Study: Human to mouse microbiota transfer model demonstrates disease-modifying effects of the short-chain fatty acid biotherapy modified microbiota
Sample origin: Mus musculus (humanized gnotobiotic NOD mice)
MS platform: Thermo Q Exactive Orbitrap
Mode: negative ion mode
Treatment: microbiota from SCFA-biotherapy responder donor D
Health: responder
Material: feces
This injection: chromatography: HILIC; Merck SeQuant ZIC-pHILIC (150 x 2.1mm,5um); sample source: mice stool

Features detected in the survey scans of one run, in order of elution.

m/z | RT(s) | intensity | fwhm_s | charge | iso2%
150.0558 | 328 | 3.8e5 | 24 | - | -
345.1337 | 329 | 3.8e5 | 11 | - | -
333.1916 | 329 | 3.6e5 | 17 | - | -
363.1453 | 329 | 3.5e5 | 16 | - | -
225.1607 | 329 | 3.4e5 | 6 | - | -
388.1727 | 330 | 3.8e5 | 26 | - | -
194.0820 | 330 | 3.4e5 | 13 | - | -
250.6591 | 333 | 4.7e5 | 21 | - | -
364.1622 | 333 | 3.6e5 | 22 | - | -
302.1353 | 334 | 4.2e5 | 17 | - | -
182.0282 | 334 | 3.6e5 | 14 | - | -
312.1080 | 335 | 4.2e5 | 13 | - | -
284.6478 | 335 | 3.7e5 | 8 | - | -
392.2887 | 335 | 3.6e5 | 8 | - | -
516.2851 | 335 | 3.4e5 | 15 | - | -
274.1293 | 336 | 3.6e5 | 44 | - | -
284.0777 | 338 | 4.0e5 | 10 | - | -
515.1220 | 340 | 4.6e5 | 15 | - | -
211.0809 | 341 | 4.4e5 | 13 | - | -
501.3566 | 341 | 3.9e5 | 25 | - | -
206.0819 | 341 | 3.5e5 | 6 | - | -
335.1246 | 342 | 3.5e5 | 5 | - | -
356.1464 | 343 | 4.5e5 | 25 | - | -
278.0667 | 343 | 3.4e5 | 35 | - | -
96.9696 | 344 | 4.0e5 | 37 | - | -
267.1234 | 345 | 4.1e5 | 5 | - | -
183.0298 | 345 | 3.5e5 | 23 | - | -
170.0821 | 346 | 5.0e5 | 45 | - | -
281.1260 | 346 | 4.1e5 | 48 | - | -
295.6089 | 347 | 1.4e6 | 19 | - | -
272.0928 | 347 | 1.2e6 | 14 | - | -
330.2033 | 347 | 5.4e5 | 19 | - | -
211.0975 | 347 | 5.3e5 | 33 | - | -
261.1267 | 347 | 5.3e5 | 11 | - | -
385.0922 | 347 | 4.4e5 | 16 | - | -
273.0973 | 347 | 4.0e5 | 27 | - | -
231.0873 | 347 | 3.7e5 | 46 | - | -
113.0607 | 347 | 3.4e5 | 13 | - | -
370.0948 | 348 | 4.1e5 | 12 | - | -
356.1827 | 348 | 3.6e5 | 12 | - | -
243.1246 | 350 | 2.2e6 | 63 | - | -
287.0562 | 350 | 9.9e5 | 16 | - | -
637.3068 | 350 | 4.2e5 | 26 | - | -
283.0623 | 350 | 4.1e5 | 29 | - | -
222.0882 | 350 | 4.0e5 | 66 | - | -
293.0664 | 351 | 2.0e6 | 17 | - | -
301.1439 | 351 | 1.7e6 | 21 | - | -
145.0868 | 351 | 4.1e5 | 5 | - | -
332.1136 | 351 | 3.9e5 | 16 | - | -
186.0407 | 351 | 3.6e5 | 23 | - | -
283.1186 | 351 | 3.4e5 | 20 | - | -
297.0613 | 352 | 6.4e5 | 17 | - | -
239.1030 | 352 | 3.9e5 | 16 | - | -
305.6262 | 352 | 3.6e5 | 17 | - | -
490.3611 | 353 | 1.2e6 | 62 | - | -
597.1448 | 353 | 6.4e5 | 69 | - | -
304.0830 | 353 | 6.2e5 | 14 | - | -
232.1186 | 353 | 4.2e5 | 62 | - | -
291.0867 | 353 | 3.7e5 | 15 | - | -
229.1555 | 354 | 2.3e6 | 12 | 1 | -
115.0763 | 354 | 1.6e6 | 7 | - | -
216.0332 | 354 | 1.3e6 | 11 | - | -
203.1287 | 354 | 9.6e5 | 15 | - | -
138.0558 | 354 | 8.9e5 | 11 | - | -
298.0693 | 354 | 7.8e5 | 54 | - | -
248.0574 | 354 | 4.6e5 | 55 | - | -
363.0711 | 354 | 3.6e5 | 6 | - | -
446.1556 | 354 | 3.4e5 | 19 | - | -
253.0704 | 355 | 2.9e6 | 75 | - | -
248.0926 | 355 | 1.9e6 | 8 | - | -
209.0818 | 355 | 1.5e6 | 10 | - | -
195.0295 | 355 | 1.4e6 | 15 | - | -
349.1390 | 355 | 9.5e5 | 20 | - | -
209.0454 | 355 | 7.7e5 | 24 | - | -
121.0581 | 355 | 7.1e5 | 38 | - | -
376.1034 | 355 | 6.3e5 | 60 | - | -
300.1927 | 355 | 5.4e5 | 9 | - | -
167.0200 | 355 | 5.2e5 | 14 | - | -
153.0192 | 355 | 5.1e5 | 31 | - | -
366.1185 | 355 | 5.0e5 | 21 | - | -
393.2853 | 355 | 4.5e5 | 13 | - | -
387.1553 | 355 | 4.5e5 | 25 | - | -
164.0715 | 355 | 4.4e5 | 30 | - | -
288.0547 | 355 | 4.4e5 | 16 | - | -
364.1034 | 355 | 4.1e5 | 24 | - | -
250.6589 | 355 | 3.8e5 | 13 | - | -
173.0817 | 355 | 3.8e5 | 22 | - | -
108.0454 | 355 | 3.7e5 | 15 | - | -
267.0508 | 356 | 1.9e6 | 31 | - | -
303.0892 | 356 | 1.5e6 | 8 | - | -
294.0978 | 356 | 1.3e6 | 80 | - | -
225.1131 | 356 | 1.3e6 | 15 | - | -
289.1107 | 356 | 9.6e5 | 6 | - | -
315.0984 | 356 | 8.9e5 | 15 | - | -
214.0717 | 356 | 8.6e5 | 15 | - | -
163.0396 | 356 | 8.0e5 | 6 | - | -
291.1086 | 356 | 7.5e5 | 4 | - | -
299.0558 | 356 | 5.6e5 | 27 | - | -
175.0974 | 356 | 4.8e5 | 18 | - | -
153.0556 | 356 | 4.2e5 | 43 | - | -
313.1409 | 356 | 4.0e5 | 24 | - | -
196.0249 | 356 | 3.9e5 | 5 | - | -
149.0606 | 356 | 3.9e5 | 19 | - | -
123.0086 | 356 | 3.7e5 | 35 | - | -
295.1294 | 357 | 3.0e6 | 10 | 1 | -
353.1717 | 357 | 1.2e6 | 13 | - | -
311.0773 | 357 | 1.0e6 | 20 | - | -
203.0559 | 357 | 9.7e5 | 44 | - | -
301.0560 | 357 | 8.6e5 | 17 | - | -
253.1079 | 357 | 7.9e5 | 16 | - | -
297.0970 | 357 | 7.6e5 | 12 | - | -
243.0510 | 357 | 7.5e5 | 15 | - | -
341.0869 | 357 | 6.6e5 | 15 | - | -
206.0821 | 357 | 6.1e5 | 6 | - | -
286.0929 | 357 | 6.0e5 | 69 | - | -
334.0934 | 357 | 5.2e5 | 24 | - | -
314.1366 | 357 | 5.2e5 | 53 | - | -
289.0864 | 357 | 4.5e5 | 12 | - | -
207.0664 | 357 | 4.4e5 | 35 | - | -
197.0818 | 357 | 4.4e5 | 52 | - | -
168.0664 | 357 | 4.3e5 | 16 | - | -
181.0618 | 357 | 4.2e5 | 7 | - | -
349.0921 | 357 | 4.1e5 | 36 | - | -
178.0508 | 357 | 4.1e5 | 16 | - | -
327.1029 | 357 | 4.1e5 | 12 | - | -
182.0283 | 357 | 4.0e5 | 26 | - | -
242.0488 | 357 | 3.8e5 | 7 | - | -
321.1459 | 357 | 3.7e5 | 25 | - | -
327.1349 | 357 | 3.7e5 | 6 | - | -
365.0870 | 357 | 3.5e5 | 9 | - | -
423.1742 | 357 | 3.5e5 | 9 | - | -
284.1257 | 358 | 2.6e6 | 95 | - | -
256.0649 | 358 | 2.4e6 | 7 | - | -
208.0614 | 358 | 1.1e6 | 14 | - | -
378.1182 | 358 | 1.0e6 | 23 | - | -
231.0509 | 358 | 1.0e6 | 20 | - | -
174.9857 | 358 | 9.8e5 | 12 | - | -
256.0817 | 358 | 9.6e5 | 24 | - | -
235.0615 | 358 | 7.6e5 | 64 | - | -
381.1925 | 358 | 5.9e5 | 15 | - | -
183.0661 | 358 | 5.8e5 | 34 | - | -
262.0723 | 358 | 5.5e5 | 24 | - | -
284.0775 | 358 | 5.0e5 | 27 | - | -
305.0673 | 358 | 5.0e5 | 44 | - | -
367.1498 | 358 | 4.9e5 | 6 | - | -
216.0875 | 358 | 4.7e5 | 53 | - | -
152.0352 | 358 | 4.6e5 | 17 | - | -
263.0703 | 358 | 4.5e5 | 20 | - | -
301.0927 | 358 | 4.3e5 | 27 | - | -
393.0821 | 358 | 4.1e5 | 14 | - | -
355.1019 | 358 | 4.0e5 | 36 | - | -
342.1134 | 358 | 4.0e5 | 8 | - | -
316.1875 | 358 | 3.8e5 | 7 | - | -
268.1185 | 358 | 3.6e5 | 34 | - | -
226.1080 | 358 | 3.4e5 | 24 | - | -
385.1126 | 358 | 3.4e5 | 8 | - | -
131.0712 | 359 | 3.0e6 | 18 | - | -
250.0718 | 359 | 1.7e6 | 22 | - | -
285.0602 | 359 | 8.5e5 | 55 | - | -
395.0972 | 359 | 6.5e5 | 33 | - | -
150.0194 | 359 | 5.9e5 | 15 | - | -
193.0505 | 359 | 5.9e5 | 22 | - | -
213.0876 | 359 | 4.8e5 | 55 | - | -
312.1078 | 359 | 4.8e5 | 20 | - | -
101.0242 | 359 | 4.7e5 | 82 | - | -
247.0823 | 359 | 4.7e5 | 24 | - | -
288.0874 | 359 | 4.0e5 | 15 | - | -
229.1080 | 359 | 4.0e5 | 21 | - | -
150.0558 | 359 | 3.7e5 | 42 | - | -
394.1136 | 359 | 3.6e5 | 32 | - | -
255.0985 | 359 | 3.6e5 | 10 | - | -
399.1656 | 359 | 3.5e5 | 7 | - | -
172.0978 | 359 | 3.4e5 | 22 | - | -
165.0554 | 360 | 2.4e6 | 54 | - | -
323.0766 | 360 | 2.3e6 | 91 | - | -
201.1243 | 360 | 1.9e6 | 82 | - | -
186.0769 | 360 | 1.4e6 | 100 | - | -
189.0766 | 360 | 1.1e6 | 86 | - | -
140.0351 | 360 | 7.0e5 | 28 | - | -
341.1461 | 360 | 5.1e5 | 74 | - | -
335.0771 | 360 | 4.9e5 | 24 | - | -
194.0819 | 360 | 4.5e5 | 29 | - | -
211.0719 | 360 | 3.9e5 | 69 | - | -
182.0821 | 360 | 3.8e5 | 27 | - | -
297.1458 | 360 | 3.5e5 | 12 | - | -
199.0974 | 360 | 3.4e5 | 16 | - | -
151.0398 | 360 | 9.9e5 | 41 | - | -
405.0488 | 360 | 9.3e5 | 19 | - | -
259.0823 | 360 | 7.7e5 | 33 | - | -
87.0086 | 360 | 3.8e5 | 41 | - | -
362.1241 | 360 | 3.7e5 | 12 | - | -
184.0613 | 361 | 3.3e6 | 75 | - | -
267.0298 | 361 | 1.1e6 | 46 | - | -
123.0450 | 361 | 6.5e5 | 62 | - | -
307.0712 | 361 | 6.1e5 | 20 | - | -
387.1078 | 361 | 5.3e5 | 45 | - | -
143.0712 | 361 | 4.2e5 | 14 | - | -
367.1625 | 361 | 3.4e5 | 6 | - | -
269.0213 | 362 | 6.0e5 | 43 | - | -
218.0464 | 362 | 4.5e5 | 55 | - | -
236.0925 | 362 | 4.3e5 | 40 | - | -
380.0988 | 362 | 4.2e5 | 45 | - | -
389.1236 | 362 | 3.6e5 | 42 | - | -
264.0873 | 363 | 2.3e6 | 63 | 1 | -
114.0558 | 363 | 1.4e6 | 36 | - | -
102.0640 | 363 | 7.3e5 | 15 | - | -
260.1138 | 363 | 6.9e5 | 26 | - | -
212.0562 | 363 | 5.2e5 | 93 | - | -
144.0453 | 364 | 9.3e5 | 29 | - | -
288.1556 | 364 | 5.6e5 | 71 | - | -
285.0973 | 364 | 4.5e5 | 45 | - | -
338.1239 | 364 | 4.1e5 | 36 | - | -
280.1181 | 364 | 4.1e5 | 26 | - | -
324.0802 | 364 | 4.0e5 | 80 | - | -
154.0508 | 364 | 3.4e5 | 43 | - | -
190.0543 | 365 | 1.2e6 | 86 | - | -
343.1024 | 365 | 5.9e5 | 11 | - | -
388.1717 | 365 | 3.4e5 | 10 | - | -
121.0293 | 366 | 2.2e6 | 47 | - | -
269.0153 | 366 | 8.8e5 | 42 | - | -
215.0487 | 367 | 1.8e6 | 82 | - | -
269.0841 | 367 | 3.4e5 | 25 | - | -
247.1189 | 368 | 1.2e6 | 25 | - | -
226.0913 | 368 | 3.7e5 | 64 | - | -
137.0606 | 369 | 4.1e5 | 36 | - | -
283.0946 | 370 | 3.4e5 | 11 | - | -
188.0926 | 370 | 4.9e5 | 59 | - | -
285.1296 | 375 | 4.2e5 | 23 | - | -
268.9971 | 376 | 4.2e5 | 6 | - | -
166.0544 | 379 | 8.7e5 | 129 | - | -
290.1357 | 382 | 2.1e6 | 37 | 1 | -
106.0408 | 383 | 3.5e5 | 6 | - | -
482.2517 | 385 | 4.8e5 | 22 | - | -
290.6375 | 386 | 8.6e5 | 33 | - | -
87.0449 | 387 | 1.8e6 | 19 | - | -
282.1380 | 388 | 2.5e6 | 26 | - | -
137.0242 | 388 | 5.8e5 | 8 | - | -
193.0169 | 388 | 4.2e5 | 10 | - | -
174.0228 | 389 | 9.8e5 | 7 | - | -
237.0403 | 390 | 2.4e6 | 12 | 1 | -
242.0664 | 390 | 9.2e5 | 57 | - | -
194.9967 | 390 | 3.5e5 | 68 | - | -
233.0928 | 391 | 6.0e5 | 15 | - | -
164.0351 | 391 | 5.9e5 | 7 | - | -
282.6398 | 391 | 8.6e5 | 26 | - | -
202.0177 | 393 | 7.6e5 | 16 | - | -
221.0453 | 394 | 9.9e5 | 60 | - | -
217.0716 | 394 | 8.5e5 | 56 | - | -
353.0487 | 394 | 8.1e5 | 29 | - | -
91.0219 | 395 | 3.5e5 | 16 | - | -
94.9804 | 396 | 1.4e6 | 22 | - | -
109.0293 | 396 | 1.3e6 | 75 | - | -
144.9753 | 396 | 1.1e6 | 122 | - | -
100.9854 | 397 | 2.4e6 | 128 | - | -
87.0449 | 401 | 2.3e6 | 13 | - | -
217.1191 | 401 | 4.1e5 | 79 | - | -
94.9804 | 404 | 1.3e6 | 4 | - | -
316.6325 | 405 | 3.8e5 | 21 | - | -
184.9677 | 408 | 4.3e5 | 67 | - | -
94.9804 | 409 | 1.4e6 | 12 | - | -
106.0409 | 412 | 1.0e6 | 5 | - | -
166.9572 | 412 | 3.7e5 | 74 | - | -
108.9961 | 413 | 4.4e5 | 75 | - | -
87.0450 | 417 | 2.7e6 | 16 | - | -
126.0388 | 418 | 3.8e5 | 55 | - | -
106.0409 | 419 | 1.5e6 | 6 | - | -
304.1165 | 420 | 1.2e6 | 22 | - | -
122.9674 | 423 | 4.6e5 | 102 | - | -
87.0449 | 424 | 3.0e6 | 9 | - | -
188.9391 | 424 | 4.5e5 | 44 | - | -
106.0409 | 425 | 2.0e6 | 4 | - | -
94.9804 | 426 | 1.5e6 | 14 | - | -
516.2847 | 428 | 4.5e5 | 32 | - | -
275.1138 | 428 | 3.5e5 | 12 | - | -
135.9708 | 429 | 1.2e6 | 27 | - | -
211.1338 | 430 | 3.4e5 | 19 | - | -
283.1199 | 432 | 6.8e5 | 18 | - | -
283.0944 | 432 | 5.8e5 | 27 | - | -
569.3012 | 433 | 1.0e6 | 27 | 1 | -
285.1469 | 433 | 3.8e5 | 17 | - | -
239.1399 | 434 | 4.0e5 | 20 | - | -
87.0449 | 434 | 3.1e6 | 11 | - | -
283.2641 | 436 | 1.5e6 | 54 | 1 | -
283.1136 | 436 | 7.5e5 | 25 | - | -
109.0405 | 436 | 7.1e5 | 4 | - | -
159.0665 | 436 | 3.6e5 | 13 | - | -
515.1220 | 437 | 4.0e5 | 17 | - | -
531.2967 | 438 | 3.4e5 | 12 | - | -
228.2048 | 439 | 3.6e5 | 34 | - | -
87.0449 | 441 | 3.2e6 | 9 | 1 | -
293.1755 | 443 | 2.7e6 | 40 | 1 | -
203.1287 | 443 | 4.7e5 | 16 | - | -
199.1701 | 443 | 4.3e5 | 33 | - | -
157.1232 | 443 | 4.3e5 | 49 | - | -
106.0409 | 444 | 1.9e6 | 9 | - | -
283.1787 | 444 | 5.4e5 | 28 | - | -
143.1075 | 445 | 7.1e5 | 35 | - | -
154.9807 | 445 | 4.3e5 | 27 | - | -
277.1559 | 445 | 3.4e5 | 5 | - | -
455.1008 | 446 | 6.6e5 | 13 | - | -
499.3060 | 446 | 6.5e5 | 33 | - | -
324.1252 | 446 | 5.5e5 | 17 | - | -
234.1094 | 446 | 5.5e5 | 7 | - | -
315.0982 | 446 | 5.2e5 | 12 | - | -
331.1211 | 446 | 4.6e5 | 5 | - | -
129.0919 | 446 | 3.8e5 | 7 | - | -
591.3162 | 446 | 3.7e5 | 10 | - | -
150.9891 | 446 | 3.4e5 | 42 | - | -
298.1320 | 447 | 1.6e6 | 16 | 2 | -
941.5095 | 447 | 1.1e6 | 9 | 1 | -
248.0926 | 447 | 9.3e5 | 10 | - | -
221.0124 | 447 | 8.2e5 | 12 | - | -
289.1213 | 447 | 6.8e5 | 6 | - | -
455.2282 | 447 | 5.2e5 | 5 | - | -
283.1967 | 447 | 4.7e5 | 5 | - | -
360.1555 | 447 | 4.4e5 | 6 | - | -
289.6180 | 447 | 3.4e5 | 9 | - | -
116.9343 | 448 | 1.5e6 | 11 | - | -
264.1380 | 448 | 1.3e6 | 6 | - | -
446.1560 | 448 | 1.2e6 | 7 | - | -
180.0380 | 448 | 1.1e6 | 9 | - | -
381.1914 | 448 | 7.7e5 | 5 | - | -
330.2031 | 448 | 6.9e5 | 12 | - | -
295.1554 | 448 | 6.4e5 | 7 | - | -
371.1607 | 448 | 4.8e5 | 4 | - | -
495.1966 | 448 | 4.2e5 | 5 | - | -
114.9361 | 449 | 2.9e6 | 12 | - | -
611.2555 | 449 | 2.4e6 | 6 | 1 | -
164.1129 | 449 | 1.9e6 | 6 | - | -
138.0195 | 449 | 1.3e6 | 5 | - | -
387.1550 | 449 | 9.4e5 | 5 | - | -
291.1086 | 449 | 9.3e5 | 5 | - | -
911.4700 | 449 | 7.9e5 | 6 | - | -
318.1426 | 449 | 7.8e5 | 5 | - | -
255.0178 | 449 | 7.7e5 | 4 | - | -
182.0279 | 449 | 7.3e5 | 5 | - | -
296.1323 | 449 | 5.9e5 | 4 | - | -
371.2288 | 449 | 5.0e5 | 4 | - | -
493.1621 | 449 | 4.2e5 | 5 | - | -
409.2230 | 449 | 4.1e5 | 9 | - | -
265.0365 | 449 | 3.9e5 | 13 | - | -
503.3353 | 450 | 1.5e6 | 16 | - | -
595.2688 | 450 | 1.4e6 | 5 | - | -
301.1438 | 450 | 9.5e5 | 9 | - | -
465.3212 | 450 | 9.4e5 | 6 | - | -
327.1343 | 450 | 8.5e5 | 5 | - | -
347.2428 | 450 | 6.0e5 | 6 | - | -
264.0505 | 450 | 5.5e5 | 5 | - | -
293.0671 | 450 | 5.0e5 | 6 | - | -
281.1292 | 450 | 4.6e5 | 14 | - | -
389.2078 | 451 | 9.2e5 | 5 | - | -
327.2174 | 451 | 8.8e5 | 7 | - | -
125.8995 | 451 | 7.1e5 | 11 | - | -
152.0716 | 451 | 5.9e5 | 6 | - | -
649.3435 | 451 | 5.3e5 | 5 | - | -
237.1240 | 452 | 3.3e6 | 8 | - | -
677.4946 | 452 | 3.0e6 | 6 | - | -
306.6250 | 453 | 3.2e6 | 11 | - | -
277.1217 | 453 | 2.3e6 | 13 | - | -
389.0520 | 453 | 1.8e6 | 8 | - | -
154.0871 | 453 | 1.4e6 | 6 | - | -
384.5949 | 453 | 1.3e6 | 4 | - | -
171.1025 | 454 | 3.0e6 | 17 | - | -
238.9687 | 454 | 2.9e6 | 7 | - | -
242.6083 | 454 | 2.9e6 | 8 | - | -
261.1129 | 454 | 2.8e6 | 11 | - | -
266.0668 | 454 | 2.7e6 | 7 | - | -
350.1239 | 454 | 2.6e6 | 6 | - | -
237.0769 | 454 | 2.5e6 | 10 | - | -
223.1085 | 454 | 2.4e6 | 9 | - | -
244.0823 | 454 | 2.4e6 | 25 | - | -
1059.4954 | 454 | 2.4e6 | 6 | - | -
281.1142 | 454 | 2.3e6 | 7 | - | -
379.2482 | 454 | 2.3e6 | 6 | - | -
141.0192 | 454 | 2.3e6 | 10 | - | -
151.0234 | 454 | 2.2e6 | 5 | - | -
332.1249 | 454 | 2.2e6 | 8 | - | -
466.2920 | 454 | 2.2e6 | 6 | - | -
235.0817 | 454 | 2.2e6 | 11 | - | -
265.0910 | 454 | 2.1e6 | 7 | - | -
247.1188 | 454 | 2.0e6 | 16 | - | -
423.1748 | 454 | 2.0e6 | 6 | - | -
303.6256 | 454 | 1.9e6 | 4 | - | -
399.1661 | 454 | 1.9e6 | 8 | - | -
389.1628 | 454 | 1.8e6 | 4 | - | -
477.1989 | 454 | 1.7e6 | 3 | - | -
325.0923 | 455 | 3.3e6 | 11 | - | -
292.0826 | 455 | 3.2e6 | 10 | - | -
150.0973 | 455 | 3.1e6 | 6 | - | -
355.1622 | 455 | 3.0e6 | 9 | - | -
318.0664 | 455 | 2.7e6 | 11 | - | -
529.2464 | 455 | 2.7e6 | 9 | 2 | -
341.0868 | 455 | 2.6e6 | 12 | - | -
233.0929 | 455 | 2.6e6 | 5 | - | -
540.2540 | 455 | 2.4e6 | 5 | - | -
302.1715 | 455 | 2.4e6 | 8 | - | -
322.0933 | 455 | 2.2e6 | 8 | - | -
164.0478 | 455 | 2.1e6 | 5 | - | -
204.0913 | 455 | 2.1e6 | 6 | - | -
304.0823 | 455 | 2.1e6 | 8 | - | -
